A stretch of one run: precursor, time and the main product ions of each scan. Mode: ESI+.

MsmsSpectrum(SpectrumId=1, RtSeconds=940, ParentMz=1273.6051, ms2=[(393.0871,0.01),(525.1823,0.03),(581.2429,0.42),(582.2468,0.12),(583.2476,0.02),(637.3055,1.00),(638.3078,0.34),(639.3120,0.06),(1273.6010,0.63)])

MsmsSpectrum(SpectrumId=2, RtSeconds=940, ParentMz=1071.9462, ms2=[(155.0704,0.01),(1068.4308,0.01),(1068.9429,0.01),(1071.9435,1.00)])

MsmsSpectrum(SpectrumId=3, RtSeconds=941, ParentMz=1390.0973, ms2=[(1068.4344,0.02),(1068.9408,0.03),(1069.4445,0.03),(1069.9445,0.02),(1071.4424,0.92),(1071.9438,1.00),(1072.4451,0.62),(1072.9462,0.25),(1073.4490,0.10),(1073.9454,0.03)])

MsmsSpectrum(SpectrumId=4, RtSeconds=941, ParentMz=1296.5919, ms2=[(659.2871,1.00),(659.7872,0.03),(660.2902,0.34),(661.2925,0.07),(677.2981,0.02),(977.4329,0.18),(977.9366,0.18),(978.4365,0.10),(978.9382,0.05),(979.4484,0.02),(1293.0760,0.02),(1293.5782,0.01),(1294.5793,0.01),(1296.5848,0.48)])

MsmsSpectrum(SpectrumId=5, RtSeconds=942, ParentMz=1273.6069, ms2=[(581.2430,0.14),(582.2457,0.03),(637.3052,1.00),(638.3080,0.34),(639.3116,0.06),(1273.6005,0.57)])

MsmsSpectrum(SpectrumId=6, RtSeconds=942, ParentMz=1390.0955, ms2=[(1068.9407,0.02),(1069.4473,0.02),(1071.4438,0.90),(1071.9459,1.00),(1072.4463,0.62),(1072.9492,0.28),(1073.4478,0.12),(1073.9447,0.04)])

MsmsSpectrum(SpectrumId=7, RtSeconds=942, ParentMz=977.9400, ms2=[(155.0711,0.03),(659.2872,1.00),(659.7900,0.02),(660.2909,0.39),(661.2930,0.09),(677.2988,0.02),(974.9315,0.02),(977.9355,0.97)])

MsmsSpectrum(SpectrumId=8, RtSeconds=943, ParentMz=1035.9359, ms2=[(155.0714,0.01),(1033.4402,0.01),(1035.9321,1.00)])

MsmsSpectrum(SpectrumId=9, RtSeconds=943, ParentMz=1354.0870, ms2=[(1033.4333,0.01),(1035.4301,0.96),(1035.9318,1.00),(1036.4347,0.62),(1036.9336,0.24),(1037.4366,0.09),(1037.9385,0.03)])

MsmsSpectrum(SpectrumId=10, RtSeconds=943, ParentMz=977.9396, ms2=[(155.0705,0.03),(169.0859,0.01),(637.3053,0.02),(659.2864,1.00),(659.7902,0.01),(660.2897,0.37),(661.2939,0.08),(662.2944,0.01),(977.9367,0.81)])

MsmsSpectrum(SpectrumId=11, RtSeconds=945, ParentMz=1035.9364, ms2=[(1035.4315,0.90),(1035.9336,1.00),(1036.4341,0.59)])

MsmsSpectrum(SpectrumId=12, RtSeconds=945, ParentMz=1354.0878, ms2=[(1035.4304,0.94),(1035.9314,1.00),(1036.4330,0.57),(1036.9332,0.27),(1037.4344,0.10),(1037.9375,0.03)])

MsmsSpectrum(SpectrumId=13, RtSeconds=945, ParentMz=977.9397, ms2=[(155.0708,0.05),(241.1072,0.01),(659.2862,1.00),(659.7882,0.02),(660.2907,0.32),(661.2913,0.08),(677.2918,0.01),(977.9354,0.91)])

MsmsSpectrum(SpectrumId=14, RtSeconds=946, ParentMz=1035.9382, ms2=[(1035.4316,1.00),(1035.9326,1.00),(1036.4346,0.60)])

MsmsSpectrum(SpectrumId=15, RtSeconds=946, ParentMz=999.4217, ms2=[(155.0703,0.02),(659.2823,0.02),(999.4206,1.00)])

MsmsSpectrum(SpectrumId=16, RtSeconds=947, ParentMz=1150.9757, ms2=[(155.0707,0.01),(1147.9663,0.01),(1148.4840,0.01),(1150.9712,1.00)])

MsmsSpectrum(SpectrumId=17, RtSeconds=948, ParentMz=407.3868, ms2=[(221.1767,0.09),(250.1781,0.12),(295.2618,0.15),(351.3234,0.27),(352.3261,0.05),(407.3852,1.00)])

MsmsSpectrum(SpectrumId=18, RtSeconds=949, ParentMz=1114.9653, ms2=[(155.0699,0.01),(1111.9658,0.01),(1112.4697,0.01),(1112.9656,0.01),(1114.9602,1.00)])

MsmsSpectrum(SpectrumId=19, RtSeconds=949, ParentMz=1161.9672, ms2=[(475.1534,0.02),(561.1945,0.02),(647.2317,0.02),(733.2650,0.02),(989.3873,0.02),(989.8888,0.03),(990.3922,0.02),(1032.4072,0.02),(1032.9056,0.02),(1125.4497,0.02),(1125.9574,0.03),(1126.4570,0.02),(1158.4564,0.04),(1158.9585,0.07),(1159.4536,0.09),(1159.9501,0.08),(1160.4484,0.04),(1161.9607,1.00)])

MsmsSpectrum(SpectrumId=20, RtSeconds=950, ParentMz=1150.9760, ms2=[(155.0701,0.01),(453.1726,0.01),(539.2095,0.01),(625.2470,0.01),(1147.9695,0.01),(1148.4889,0.01),(1148.9867,0.01),(1150.9709,1.00)])

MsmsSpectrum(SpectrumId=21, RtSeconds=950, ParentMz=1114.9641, ms2=[(155.0696,0.01),(1111.9563,0.01),(1112.4755,0.01),(1112.9781,0.01),(1114.9606,1.00)])

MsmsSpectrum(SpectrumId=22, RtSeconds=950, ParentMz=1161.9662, ms2=[(389.1172,0.02),(561.1911,0.02),(647.2210,0.02),(989.3878,0.02),(989.8907,0.02),(1032.4065,0.02),(1125.4491,0.06),(1125.9489,0.07),(1126.4548,0.04),(1158.4584,0.05),(1158.9519,0.08),(1159.4504,0.16),(1159.9503,0.18),(1160.4470,0.08),(1161.9624,1.00)])

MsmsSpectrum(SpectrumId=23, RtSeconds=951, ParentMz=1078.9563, ms2=[(1075.9607,0.01),(1078.9509,1.00)])

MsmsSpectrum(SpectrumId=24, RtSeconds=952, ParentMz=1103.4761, ms2=[(69.0335,0.23),(83.0492,0.03),(87.0439,0.02),(155.0703,1.00),(156.0744,0.10),(169.0864,0.08),(173.0812,0.15),(241.1070,0.20),(242.1097,0.03),(255.1220,0.03),(259.1184,0.14),(327.1439,0.08),(345.1555,0.14),(431.1930,0.07),(517.2234,0.03),(1008.9250,0.04),(1060.4507,0.06),(1060.9541,0.05),(1061.4518,0.04),(1094.4617,0.03),(1103.4692,0.36)])

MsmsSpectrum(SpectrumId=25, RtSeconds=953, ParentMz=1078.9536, ms2=[(155.0700,0.01),(1075.4426,0.01),(1075.9465,0.01),(1076.4540,0.01),(1076.9565,0.01),(1078.9496,1.00)])

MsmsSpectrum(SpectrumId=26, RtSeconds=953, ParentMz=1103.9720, ms2=[(69.0334,0.20),(155.0703,1.00),(156.0749,0.07),(169.0862,0.08),(173.0806,0.11),(241.1074,0.26),(255.1229,0.05),(259.1179,0.12),(327.1458,0.09),(345.1566,0.09),(431.1928,0.05),(1103.9720,0.34)])

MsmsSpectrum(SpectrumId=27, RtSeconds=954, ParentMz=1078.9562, ms2=[(155.0704,0.01),(1075.9469,0.01),(1076.4606,0.01),(1078.9512,1.00)])

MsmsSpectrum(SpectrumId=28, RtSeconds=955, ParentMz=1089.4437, ms2=[(155.0706,0.08),(241.1085,0.02),(259.1176,0.02),(389.1194,0.02),(960.3812,0.03),(1086.4353,0.04),(1086.9453,0.04),(1087.4344,0.07),(1087.9331,0.05),(1089.4414,1.00)])

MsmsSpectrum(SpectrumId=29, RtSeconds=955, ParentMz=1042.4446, ms2=[(155.0717,0.01),(1039.9288,0.02),(1042.4386,1.00)])

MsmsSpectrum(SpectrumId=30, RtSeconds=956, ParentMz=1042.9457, ms2=[(155.0712,0.01),(1042.9390,1.00)])

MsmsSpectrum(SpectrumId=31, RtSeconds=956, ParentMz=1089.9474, ms2=[(155.0704,0.09),(241.1075,0.04),(917.3635,0.03),(1053.9324,0.06),(1054.4336,0.04),(1087.4235,0.09),(1087.9292,0.11),(1088.4255,0.05),(1089.9410,1.00)])

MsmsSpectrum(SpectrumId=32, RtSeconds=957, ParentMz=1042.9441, ms2=[(1042.4382,0.87),(1042.9406,1.00),(1043.4420,0.61)])

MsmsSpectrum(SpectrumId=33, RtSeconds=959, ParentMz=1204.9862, ms2=[(1032.4082,0.03),(1201.4771,0.03),(1201.9757,0.04),(1202.4650,0.09),(1202.9714,0.06),(1204.9811,1.00)])

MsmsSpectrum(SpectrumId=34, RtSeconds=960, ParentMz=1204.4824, ms2=[(1032.4071,0.03),(1168.4696,0.07),(1168.9694,0.07),(1169.4698,0.06),(1201.4688,0.04),(1201.9786,0.06),(1202.4657,0.13),(1202.9652,0.14),(1204.4786,1.00)])

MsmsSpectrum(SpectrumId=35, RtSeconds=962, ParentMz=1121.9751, ms2=[(155.0703,0.01),(1121.9663,1.00)])

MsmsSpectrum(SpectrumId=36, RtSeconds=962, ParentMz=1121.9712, ms2=[(155.0703,0.01),(1118.9580,0.01),(1121.9666,1.00)])

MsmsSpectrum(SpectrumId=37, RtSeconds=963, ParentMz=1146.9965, ms2=[(69.0335,0.21),(155.0699,1.00),(156.0740,0.09),(169.0855,0.05),(173.0811,0.09),(241.1069,0.25),(259.1168,0.12),(327.1420,0.06),(345.1520,0.09),(431.1879,0.06),(1103.9686,0.07),(1146.9877,0.44)])

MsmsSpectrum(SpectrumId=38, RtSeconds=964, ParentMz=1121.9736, ms2=[(155.0706,0.01),(471.1869,0.01),(1121.9696,1.00)])

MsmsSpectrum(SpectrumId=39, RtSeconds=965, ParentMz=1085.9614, ms2=[(1085.4569,0.94),(1085.9590,1.00),(1086.4607,0.64)])

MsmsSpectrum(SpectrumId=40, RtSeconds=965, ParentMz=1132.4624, ms2=[(155.0702,0.05),(241.1078,0.02),(960.3863,0.03),(1129.4519,0.04),(1129.9545,0.08),(1130.4526,0.08),(1130.9448,0.08),(1132.4581,1.00)])

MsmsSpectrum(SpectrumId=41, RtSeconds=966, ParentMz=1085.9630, ms2=[(1085.4564,0.93),(1085.9576,1.00),(1086.4595,0.65)])

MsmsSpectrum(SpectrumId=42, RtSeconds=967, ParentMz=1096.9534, ms2=[(155.0705,0.16),(241.1081,0.04),(1096.9484,1.00)])

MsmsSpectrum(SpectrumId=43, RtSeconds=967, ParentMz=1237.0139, ms2=[(1236.5048,0.80),(1237.0063,1.00),(1237.5082,0.72)])

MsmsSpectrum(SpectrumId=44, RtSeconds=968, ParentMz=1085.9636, ms2=[(1085.4558,0.91),(1085.9575,1.00),(1086.4597,0.65)])

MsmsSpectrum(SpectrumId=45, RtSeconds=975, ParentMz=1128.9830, ms2=[(1128.4742,0.87),(1128.9762,1.00),(1129.4780,0.67)])

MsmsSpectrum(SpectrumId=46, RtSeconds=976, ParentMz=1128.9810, ms2=[(155.0703,0.01),(1128.9763,1.00)])

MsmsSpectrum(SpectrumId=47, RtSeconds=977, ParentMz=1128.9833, ms2=[(1128.4740,0.84),(1128.9768,1.00),(1129.4789,0.68)])

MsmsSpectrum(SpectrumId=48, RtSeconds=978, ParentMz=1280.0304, ms2=[(1279.5248,0.79),(1280.0270,1.00),(1280.5286,0.77)])

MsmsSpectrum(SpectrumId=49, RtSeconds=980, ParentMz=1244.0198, ms2=[(1243.5137,0.81),(1244.0159,1.00),(1244.5153,0.71)])

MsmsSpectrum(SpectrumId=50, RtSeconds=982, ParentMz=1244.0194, ms2=[(1243.5145,0.81),(1244.0151,1.00),(1244.5168,0.68)])

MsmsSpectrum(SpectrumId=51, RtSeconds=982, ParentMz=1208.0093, ms2=[(1207.5034,0.81),(1208.0050,1.00),(1208.5067,0.73)])

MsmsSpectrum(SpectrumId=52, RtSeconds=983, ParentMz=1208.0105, ms2=[(1207.5039,0.80),(1208.0057,1.00),(1208.5079,0.68)])

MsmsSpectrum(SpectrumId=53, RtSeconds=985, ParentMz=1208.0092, ms2=[(1207.5052,0.83),(1208.0067,1.00),(1208.5090,0.70)])

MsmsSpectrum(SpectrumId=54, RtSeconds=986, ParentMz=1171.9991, ms2=[(1171.4941,0.80),(1171.9956,1.00),(1172.4966,0.63)])

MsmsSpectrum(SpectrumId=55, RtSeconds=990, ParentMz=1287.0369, ms2=[(1286.5343,0.77),(1287.0345,1.00)])

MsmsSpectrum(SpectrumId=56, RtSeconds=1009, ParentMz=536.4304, ms2=[(180.1498,0.05),(277.2137,0.12),(291.2285,0.07),(292.2374,0.07),(319.2594,0.06),(324.2266,0.11),(347.2910,0.09),(415.3531,0.09),(419.3486,0.14),(489.4282,0.31),(490.4304,0.13),(536.4271,1.00)])

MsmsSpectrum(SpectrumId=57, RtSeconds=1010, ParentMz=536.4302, ms2=[(277.2127,0.06),(291.2332,0.07),(292.2379,0.05),(319.2601,0.05),(324.2272,0.09),(333.2736,0.04),(347.2922,0.08),(375.3217,0.05),(415.3542,0.13),(416.3584,0.10),(419.3483,0.11),(433.3679,0.05),(489.4277,0.33),(490.4302,0.10),(536.4272,1.00)])

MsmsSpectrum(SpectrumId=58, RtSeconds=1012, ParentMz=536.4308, ms2=[(277.2149,0.07),(291.2306,0.11),(292.2390,0.07),(293.2444,0.05),(319.2625,0.06),(324.2284,0.07),(347.2903,0.11),(352.3092,0.05),(415.3545,0.11),(416.3605,0.08),(419.3517,0.12),(489.4279,0.36),(490.4306,0.11),(536.4271,1.00)])

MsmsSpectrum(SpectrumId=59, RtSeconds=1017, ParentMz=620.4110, ms2=[(477.9915,0.05),(540.0047,0.15),(620.4083,1.00)])

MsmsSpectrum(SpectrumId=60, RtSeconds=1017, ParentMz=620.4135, ms2=[(477.9931,0.06),(540.0054,0.14),(620.4098,1.00)])

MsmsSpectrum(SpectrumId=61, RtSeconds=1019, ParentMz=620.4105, ms2=[(477.9867,0.08),(540.0067,0.21),(620.4103,1.00)])

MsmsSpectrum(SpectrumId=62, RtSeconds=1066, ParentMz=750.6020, ms2=[(189.0171,0.03),(301.1420,0.14),(360.3239,0.03),(413.2657,1.00),(414.2707,0.26),(415.2746,0.02)])

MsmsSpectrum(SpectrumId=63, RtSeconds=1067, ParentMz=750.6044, ms2=[(189.0165,0.02),(301.1413,0.12),(302.1462,0.02),(360.3257,0.02),(413.2660,1.00),(414.2693,0.25),(415.2719,0.04)])

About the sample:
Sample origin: Burkholderia cenocepacia
MS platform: impact II
Method: positive mode, impact II
Strain: J2315
Genotype: wild type
Medium: synthetic CF sputum medium (SCFM2)
Dataset: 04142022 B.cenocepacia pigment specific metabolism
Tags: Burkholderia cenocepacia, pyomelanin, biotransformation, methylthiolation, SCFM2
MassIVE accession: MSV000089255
